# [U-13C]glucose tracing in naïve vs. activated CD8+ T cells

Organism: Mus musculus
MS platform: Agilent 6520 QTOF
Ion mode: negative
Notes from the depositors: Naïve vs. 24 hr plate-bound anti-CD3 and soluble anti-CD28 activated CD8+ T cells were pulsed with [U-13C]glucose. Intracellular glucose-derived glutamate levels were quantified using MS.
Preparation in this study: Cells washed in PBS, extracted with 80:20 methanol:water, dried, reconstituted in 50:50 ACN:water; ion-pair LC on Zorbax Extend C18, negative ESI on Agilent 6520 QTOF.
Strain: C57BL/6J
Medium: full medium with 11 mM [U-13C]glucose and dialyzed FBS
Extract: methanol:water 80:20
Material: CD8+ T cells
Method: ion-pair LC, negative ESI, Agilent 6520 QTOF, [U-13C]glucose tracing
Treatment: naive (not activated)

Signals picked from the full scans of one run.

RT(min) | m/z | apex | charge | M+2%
0.61 | 419.016 | 1.4e3 | - | -
0.61 | 431.010 | 1.3e3 | - | -
0.61 | 405.013 | 1.2e3 | - | -
0.62 | 294.999 | 1.1e3 | - | -
0.62 | 180.991 | 1.3e3 | - | -
0.62 | 187.044 | 1.3e3 | - | -
0.62 | 417.016 | 1.1e3 | - | -
0.62 | 279.000 | 1.1e3 | - | -
0.62 | 473.016 | 1.1e3 | - | -
0.62 | 281.000 | 1.1e3 | - | -
0.62 | 259.004 | 1.9e3 | - | -
0.63 | 150.998 | 1.1e3 | - | -
0.63 | 359.006 | 1.3e3 | - | -
0.63 | 337.016 | 1.2e3 | - | -
0.63 | 319.008 | 1.1e3 | - | -
0.64 | 264.998 | 1.6e3 | - | -
0.64 | 276.998 | 1.5e3 | - | -
0.64 | 187.048 | 1.2e3 | - | -
0.64 | 389.008 | 1.2e3 | - | -
0.64 | 325.010 | 1.1e3 | - | -
0.64 | 244.993 | 2.0e3 | - | -
0.64 | 357.008 | 1.4e3 | - | -
0.64 | 269.001 | 1.2e3 | - | -
0.64 | 384.998 | 1.1e3 | - | -
0.65 | 289.013 | 1.1e3 | - | -
0.65 | 309.004 | 1.6e3 | - | -
0.65 | 391.006 | 1.3e3 | - | -
0.66 | 393.008 | 1.3e3 | - | -
0.66 | 321.010 | 1.3e3 | - | -
0.66 | 325.004 | 1.2e3 | - | -
0.66 | 209.005 | 1.7e3 | - | -
0.66 | 421.015 | 1.2e3 | - | -
0.67 | 244.996 | 1.9e3 | - | -
0.67 | 361.006 | 1.6e3 | - | -
0.67 | 247.002 | 1.2e3 | - | -
0.67 | 307.005 | 1.2e3 | - | -
0.67 | 399.016 | 1.2e3 | - | -
0.67 | 329.005 | 1.2e3 | - | -
0.68 | 469.021 | 1.2e3 | - | -
0.68 | 401.014 | 1.1e3 | - | -
0.68 | 337.011 | 1.3e3 | - | -
0.68 | 435.015 | 1.2e3 | - | -
0.69 | 373.014 | 1.4e3 | - | -
0.69 | 375.004 | 1.4e3 | - | -
0.69 | 423.010 | 1.2e3 | - | -
0.69 | 118.992 | 1.2e3 | - | -
0.69 | 439.015 | 1.2e3 | - | -
0.69 | 218.996 | 1.1e3 | - | -
0.69 | 405.017 | 1.4e3 | - | -
0.69 | 281.002 | 1.1e3 | - | -
0.71 | 187.046 | 1.5e3 | - | -
0.71 | 269.002 | 1.2e3 | - | -
0.71 | 385.008 | 1.1e3 | - | -
0.71 | 455.015 | 1.4e3 | - | -
0.71 | 437.015 | 1.2e3 | - | -
0.71 | 369.009 | 1.2e3 | - | -
0.72 | 351.007 | 1.3e3 | - | -
0.72 | 471.017 | 1.2e3 | - | -
0.73 | 327.007 | 1.2e3 | - | -
0.73 | 339.011 | 1.1e3 | - | -
0.73 | 159.005 | 1.1e3 | - | -
0.73 | 337.014 | 1.2e3 | - | -
0.73 | 297.156 | 1.3e3 | - | -
0.73 | 305.013 | 1.2e3 | - | -
0.73 | 285.004 | 1.2e3 | - | -
0.74 | 130.993 | 1.5e3 | - | -
0.74 | 339.007 | 1.4e3 | - | -
0.74 | 359.007 | 1.1e3 | - | -
0.74 | 275.002 | 1.1e3 | - | -
0.74 | 295.003 | 1.1e3 | - | -
0.74 | 307.006 | 1.2e3 | - | -
0.75 | 339.205 | 2.3e3 | 1 | -
0.75 | 264.998 | 1.4e3 | - | -
0.75 | 301.016 | 1.2e3 | - | -
0.75 | 379.006 | 1.3e3 | - | -
0.75 | 319.004 | 1.3e3 | - | -
0.76 | 405.012 | 1.3e3 | - | -
0.76 | 411.010 | 1.1e3 | - | -
0.76 | 277.000 | 1.7e3 | - | -
0.77 | 244.993 | 1.9e3 | - | -
0.77 | 373.009 | 1.5e3 | - | -
0.77 | 355.015 | 1.5e3 | - | -
0.77 | 325.008 | 1.3e3 | - | -
0.78 | 375.010 | 1.3e3 | - | -
0.78 | 393.013 | 1.1e3 | - | -
0.78 | 162.993 | 1.2e3 | - | -
0.79 | 437.019 | 1.3e3 | - | -
0.79 | 359.003 | 1.1e3 | - | -
0.79 | 327.001 | 1.1e3 | - | -
0.80 | 278.997 | 1.1e3 | - | -
0.80 | 253.000 | 1.1e3 | - | -
0.80 | 329.002 | 1.1e3 | - | -
0.81 | 457.013 | 1.1e3 | - | -
0.81 | 305.013 | 1.4e3 | - | -
0.81 | 423.009 | 1.2e3 | - | -
0.81 | 405.018 | 1.2e3 | - | -
0.82 | 277.000 | 1.5e3 | - | -
0.82 | 145.042 | 1.2e3 | - | -
0.82 | 421.019 | 1.1e3 | - | -
0.82 | 311.173 | 3.5e3 | 1 | -
0.82 | 218.994 | 1.1e3 | - | -
0.83 | 355.010 | 1.4e3 | - | -
0.84 | 307.006 | 1.2e3 | - | -
0.84 | 351.009 | 1.1e3 | - | -
0.84 | 405.011 | 1.3e3 | - | -
0.84 | 301.008 | 1.3e3 | - | -
0.84 | 337.015 | 1.2e3 | - | -
0.85 | 339.010 | 1.1e3 | - | -
0.85 | 187.048 | 1.6e3 | - | -
0.85 | 209.005 | 1.5e3 | - | -
0.86 | 269.003 | 1.3e3 | - | -
0.86 | 244.996 | 1.8e3 | - | -
0.88 | 373.005 | 1.3e3 | - | -
0.88 | 289.010 | 1.1e3 | - | -
0.91 | 117.019 | 1.2e3 | - | -
0.91 | 359.003 | 1.1e3 | - | -
0.91 | 319.006 | 1.1e3 | - | -
0.91 | 194.993 | 2.1e3 | - | -
0.91 | 264.996 | 1.3e3 | - | -
0.91 | 373.012 | 1.2e3 | - | -
0.91 | 218.995 | 1.2e3 | - | -
0.92 | 355.013 | 1.5e3 | - | -
0.92 | 343.009 | 1.4e3 | - | -
0.93 | 325.011 | 1.1e3 | - | -
0.94 | 180.989 | 1.4e3 | - | -
0.95 | 357.006 | 1.1e3 | - | -
0.95 | 265.000 | 1.2e3 | - | -
0.95 | 379.003 | 1.2e3 | - | -
0.95 | 247.003 | 1.1e3 | - | -
0.96 | 244.994 | 1.8e3 | - | -
0.97 | 323.013 | 1.1e3 | - | -
0.98 | 373.005 | 1.2e3 | - | -
0.98 | 339.007 | 1.1e3 | - | -
0.99 | 180.986 | 1.2e3 | - | -
0.99 | 375.013 | 1.3e3 | - | -
1.00 | 241.010 | 1.3e3 | - | -
1.01 | 291.008 | 1.2e3 | - | -
1.02 | 393.012 | 1.2e3 | - | -
1.03 | 339.009 | 1.2e3 | - | -
1.03 | 387.016 | 1.1e3 | - | -
1.03 | 180.985 | 1.1e3 | - | -
1.03 | 337.016 | 1.1e3 | - | -
1.04 | 275.171 | 1.5e3 | - | -
1.04 | 355.009 | 1.4e3 | - | -
1.04 | 323.011 | 1.1e3 | - | -
1.06 | 379.002 | 1.3e3 | - | -
1.07 | 393.005 | 1.1e3 | - | -
1.07 | 187.047 | 1.5e3 | - | -
1.07 | 455.012 | 1.3e3 | - | -
1.08 | 384.941 | 1.3e3 | - | -
1.08 | 241.012 | 1.3e3 | - | -
1.08 | 355.015 | 1.3e3 | - | -
1.08 | 357.010 | 1.2e3 | - | -
1.08 | 331.002 | 1.1e3 | - | -
1.09 | 437.014 | 1.3e3 | - | -
1.09 | 278.995 | 1.1e3 | - | -
1.10 | 269.000 | 1.1e3 | - | -
1.10 | 230.054 | 1.1e3 | - | -
1.11 | 180.987 | 1.2e3 | - | -
1.11 | 417.015 | 1.2e3 | - | -
1.12 | 339.009 | 1.2e3 | - | -
1.13 | 373.006 | 1.4e3 | - | -
1.13 | 247.002 | 1.3e3 | - | -
1.14 | 264.996 | 1.2e3 | - | -
1.14 | 393.010 | 1.2e3 | - | -
1.14 | 218.994 | 1.1e3 | - | -
1.15 | 357.008 | 1.1e3 | - | -
1.16 | 180.982 | 1.2e3 | - | -
1.16 | 423.006 | 1.1e3 | - | -
1.16 | 361.003 | 1.7e3 | - | -
1.17 | 384.942 | 1.4e3 | - | -
1.17 | 328.998 | 1.1e3 | - | -
1.18 | 391.005 | 1.2e3 | - | -
1.18 | 393.004 | 1.2e3 | - | -
1.19 | 411.010 | 1.1e3 | - | -
1.19 | 385.004 | 1.1e3 | - | -
1.20 | 170.948 | 2.1e3 | - | -
1.21 | 301.006 | 1.1e3 | - | -
1.21 | 132.867 | 1.1e3 | - | -
1.21 | 305.014 | 1.3e3 | - | -
1.21 | 437.020 | 1.1e3 | - | -
1.22 | 453.011 | 1.2e3 | - | -
1.22 | 347.007 | 1.1e3 | - | -
1.23 | 182.991 | 2.9e3 | - | -
1.23 | 247.004 | 1.3e3 | - | -
1.23 | 397.011 | 1.2e3 | - | -
1.23 | 487.019 | 1.3e3 | - | -
1.23 | 413.016 | 1.2e3 | - | -
1.23 | 379.007 | 1.2e3 | - | -
1.24 | 323.011 | 1.4e3 | - | -
1.24 | 363.007 | 1.2e3 | - | -
1.24 | 351.007 | 1.2e3 | - | -
1.25 | 325.009 | 1.1e3 | - | -
1.25 | 417.012 | 1.2e3 | - | -
1.25 | 223.012 | 1.2e3 | - | -
1.25 | 387.019 | 1.4e3 | - | -
1.25 | 309.005 | 1.3e3 | - | -
1.25 | 307.005 | 1.2e3 | - | -
1.26 | 276.999 | 1.3e3 | - | -
1.26 | 381.008 | 1.3e3 | - | -
1.26 | 273.014 | 1.2e3 | - | -
1.26 | 335.003 | 1.2e3 | - | -
1.26 | 331.006 | 1.2e3 | - | -
1.26 | 299.004 | 1.1e3 | - | -
1.26 | 264.998 | 1.6e3 | - | -
1.26 | 317.005 | 1.3e3 | - | -
1.26 | 421.016 | 1.2e3 | - | -
1.27 | 423.013 | 1.4e3 | - | -
1.27 | 447.019 | 1.1e3 | - | -
1.27 | 489.016 | 1.3e3 | - | -
1.27 | 239.060 | 1.3e3 | - | -
1.27 | 335.008 | 1.1e3 | - | -
1.27 | 165.040 | 1.3e3 | - | -
1.27 | 223.017 | 1.3e3 | - | -
1.27 | 419.013 | 1.2e3 | - | -
1.27 | 389.010 | 1.1e3 | - | -
1.27 | 407.007 | 1.1e3 | - | -
1.28 | 337.018 | 1.4e3 | - | -
1.28 | 339.005 | 1.3e3 | - | -
1.28 | 383.014 | 1.2e3 | - | -
1.28 | 218.992 | 1.1e3 | - | -
1.28 | 355.013 | 1.6e3 | - | -
1.28 | 269.003 | 1.5e3 | - | -
1.28 | 455.015 | 1.5e3 | - | -
1.28 | 209.006 | 1.3e3 | - | -
1.28 | 325.005 | 1.2e3 | - | -
1.28 | 425.015 | 1.2e3 | - | -
1.28 | 399.015 | 1.1e3 | - | -
1.29 | 176.998 | 1.3e3 | - | -
1.29 | 245.000 | 1.3e3 | - | -
1.29 | 323.009 | 1.8e3 | - | -
1.29 | 177.000 | 1.4e3 | - | -
1.29 | 363.011 | 1.3e3 | - | -
1.29 | 385.011 | 1.3e3 | - | -
1.29 | 457.015 | 1.2e3 | - | -
1.29 | 467.016 | 1.2e3 | - | -
1.29 | 247.004 | 1.2e3 | - | -
1.29 | 259.005 | 1.9e3 | - | -
1.29 | 401.016 | 1.3e3 | - | -
1.29 | 301.008 | 1.3e3 | - | -
1.29 | 421.017 | 1.2e3 | - | -
1.30 | 377.012 | 1.2e3 | - | -
1.30 | 321.006 | 1.1e3 | - | -
1.30 | 487.017 | 1.4e3 | - | -
1.30 | 278.996 | 1.3e3 | - | -
1.31 | 355.013 | 1.9e3 | - | -
1.31 | 379.004 | 1.5e3 | - | -
1.31 | 393.011 | 1.4e3 | - | -
1.31 | 537.024 | 1.1e3 | - | -
1.31 | 319.009 | 1.2e3 | - | -
1.31 | 280.999 | 1.1e3 | - | -
1.32 | 419.018 | 1.3e3 | - | -
1.32 | 471.014 | 1.3e3 | - | -
1.32 | 325.011 | 1.3e3 | - | -
1.32 | 299.003 | 1.1e3 | - | -
1.32 | 325.008 | 1.3e3 | - | -
1.32 | 501.024 | 1.3e3 | - | -
1.32 | 469.019 | 1.5e3 | - | -
1.32 | 451.020 | 1.2e3 | - | -
1.33 | 489.017 | 1.1e3 | - | -
1.33 | 343.007 | 2.2e3 | - | -
1.33 | 399.014 | 1.1e3 | - | -
1.34 | 387.015 | 1.1e3 | - | -
1.34 | 367.010 | 1.1e3 | - | -
1.35 | 493.014 | 1.1e3 | - | -
1.35 | 309.005 | 1.7e3 | - | -
1.35 | 369.005 | 1.1e3 | - | -
1.35 | 497.023 | 1.1e3 | - | -
1.36 | 361.003 | 2.1e3 | - | -
1.36 | 405.013 | 1.7e3 | - | -
1.36 | 377.007 | 1.1e3 | - | -
1.36 | 170.944 | 1.1e3 | - | -
1.36 | 353.010 | 1.1e3 | - | -
1.36 | 373.009 | 2.0e3 | - | -
1.36 | 319.001 | 1.6e3 | - | -
1.36 | 264.996 | 1.4e3 | - | -
1.36 | 433.017 | 1.2e3 | - | -
1.36 | 277.004 | 1.1e3 | - | -
1.36 | 328.998 | 1.2e3 | - | -
1.36 | 337.012 | 1.2e3 | - | -
1.36 | 287.003 | 1.1e3 | - | -
1.36 | 383.015 | 1.1e3 | - | -
1.37 | 455.009 | 1.4e3 | - | -
1.37 | 481.018 | 1.4e3 | - | -
1.37 | 417.015 | 1.3e3 | - | -
1.37 | 453.013 | 1.2e3 | - | -
1.37 | 415.011 | 1.2e3 | - | -
1.37 | 291.008 | 1.7e3 | - | -
1.37 | 325.007 | 1.3e3 | - | -
1.37 | 180.985 | 1.2e3 | - | -
1.37 | 429.012 | 1.1e3 | - | -
1.37 | 499.016 | 1.1e3 | - | -
1.38 | 439.015 | 1.3e3 | - | -
1.38 | 265.000 | 1.3e3 | - | -
1.38 | 252.994 | 1.2e3 | - | -
1.38 | 259.001 | 1.4e3 | - | -
1.38 | 459.013 | 1.1e3 | - | -
1.39 | 268.996 | 1.4e3 | - | -
1.39 | 455.016 | 1.2e3 | - | -
1.40 | 318.998 | 1.5e3 | - | -
1.40 | 180.981 | 1.3e3 | - | -
1.40 | 317.003 | 1.2e3 | - | -
1.41 | 435.014 | 1.3e3 | - | -
1.41 | 509.013 | 1.1e3 | - | -
1.41 | 273.015 | 1.2e3 | - | -
1.41 | 449.012 | 1.2e3 | - | -
1.42 | 399.014 | 1.4e3 | - | -
1.42 | 264.994 | 1.3e3 | - | -
1.42 | 417.007 | 1.2e3 | - | -
1.42 | 427.013 | 1.2e3 | - | -
1.42 | 351.003 | 1.9e3 | - | -
1.42 | 333.006 | 1.4e3 | - | -
1.42 | 411.008 | 1.4e3 | - | -
1.42 | 337.014 | 1.4e3 | - | -
1.42 | 262.999 | 1.2e3 | - | -
1.42 | 327.007 | 1.1e3 | - | -
1.43 | 395.004 | 1.3e3 | - | -
1.43 | 385.002 | 1.2e3 | - | -
1.43 | 260.994 | 1.1e3 | - | -
1.43 | 307.002 | 1.3e3 | - | -
1.43 | 329.000 | 1.2e3 | - | -
1.43 | 286.998 | 1.2e3 | - | -
1.43 | 353.011 | 1.2e3 | - | -
1.43 | 409.010 | 1.2e3 | - | -
1.43 | 503.017 | 1.1e3 | - | -
1.44 | 343.005 | 2.1e3 | - | -
1.44 | 259.004 | 1.7e3 | - | -
1.44 | 291.007 | 1.7e3 | - | -
1.44 | 321.006 | 1.4e3 | - | -
1.44 | 349.003 | 1.4e3 | - | -
1.44 | 330.999 | 1.3e3 | - | -
1.44 | 473.013 | 1.3e3 | - | -
1.44 | 453.019 | 1.2e3 | - | -
1.44 | 443.013 | 1.2e3 | - | -
1.44 | 246.999 | 1.1e3 | - | -
1.44 | 303.006 | 1.1e3 | - | -
1.44 | 197.809 | 2.2e3 | - | -
1.44 | 393.007 | 1.7e3 | - | -
1.44 | 301.006 | 1.6e3 | - | -
1.44 | 413.012 | 1.3e3 | - | -
1.44 | 451.016 | 1.3e3 | - | -
1.44 | 359.005 | 1.3e3 | - | -
1.44 | 445.013 | 1.3e3 | - | -
1.44 | 519.023 | 1.3e3 | - | -
1.44 | 377.008 | 1.2e3 | - | -
1.44 | 305.009 | 1.2e3 | - | -
1.44 | 485.015 | 1.2e3 | - | -
1.44 | 491.012 | 1.1e3 | - | -
1.45 | 373.007 | 2.1e3 | - | -
1.45 | 195.811 | 2.0e3 | - | -
1.45 | 437.016 | 1.8e3 | 1 | -
1.45 | 423.009 | 1.7e3 | - | -
1.45 | 419.012 | 1.6e3 | - | -
1.45 | 369.007 | 1.5e3 | - | -
1.45 | 415.017 | 1.5e3 | - | -
1.45 | 453.011 | 1.4e3 | - | -
1.45 | 401.012 | 1.3e3 | - | -
1.45 | 325.003 | 1.3e3 | - | -
1.45 | 477.015 | 1.2e3 | - | -
1.45 | 277.002 | 1.2e3 | - | -
1.45 | 513.018 | 1.1e3 | - | -
1.45 | 367.010 | 1.1e3 | - | -
1.45 | 335.004 | 1.1e3 | - | -
1.45 | 341.006 | 1.9e3 | - | -
1.45 | 268.993 | 1.8e3 | - | -
1.45 | 357.007 | 1.7e3 | - | -
1.45 | 278.992 | 1.6e3 | - | -
1.45 | 435.014 | 1.5e3 | - | -
1.45 | 199.805 | 1.3e3 | - | -
1.45 | 337.008 | 1.3e3 | - | -
1.45 | 449.017 | 1.3e3 | - | -
1.45 | 353.006 | 1.3e3 | - | -
1.45 | 489.010 | 1.3e3 | - | -
1.45 | 407.009 | 1.3e3 | - | -
1.45 | 280.999 | 1.2e3 | - | -
1.45 | 523.014 | 1.2e3 | - | -
1.45 | 234.992 | 1.2e3 | - | -
1.45 | 244.998 | 1.2e3 | - | -
1.45 | 403.014 | 1.2e3 | - | -
1.45 | 463.014 | 1.2e3 | - | -
1.45 | 481.018 | 1.1e3 | - | -
1.45 | 507.016 | 1.1e3 | - | -
1.45 | 511.021 | 1.1e3 | - | -
1.45 | 537.020 | 1.1e3 | - | -
1.45 | 493.018 | 1.1e3 | - | -
1.45 | 391.005 | 1.8e3 | - | -
1.45 | 268.996 | 1.7e3 | - | -
1.45 | 405.012 | 1.6e3 | - | -
1.45 | 437.017 | 1.6e3 | 1 | -
1.45 | 359.999 | 1.5e3 | - | -
1.45 | 433.017 | 1.5e3 | - | -
1.45 | 483.022 | 1.3e3 | - | -
1.45 | 389.008 | 1.3e3 | - | -
1.45 | 429.015 | 1.3e3 | - | -
1.45 | 499.023 | 1.2e3 | 1 | 93
1.45 | 287.003 | 1.2e3 | - | -
1.45 | 295.001 | 1.2e3 | - | -
1.45 | 431.015 | 1.2e3 | - | -
1.45 | 313.003 | 1.2e3 | - | -
1.45 | 427.018 | 1.2e3 | - | -
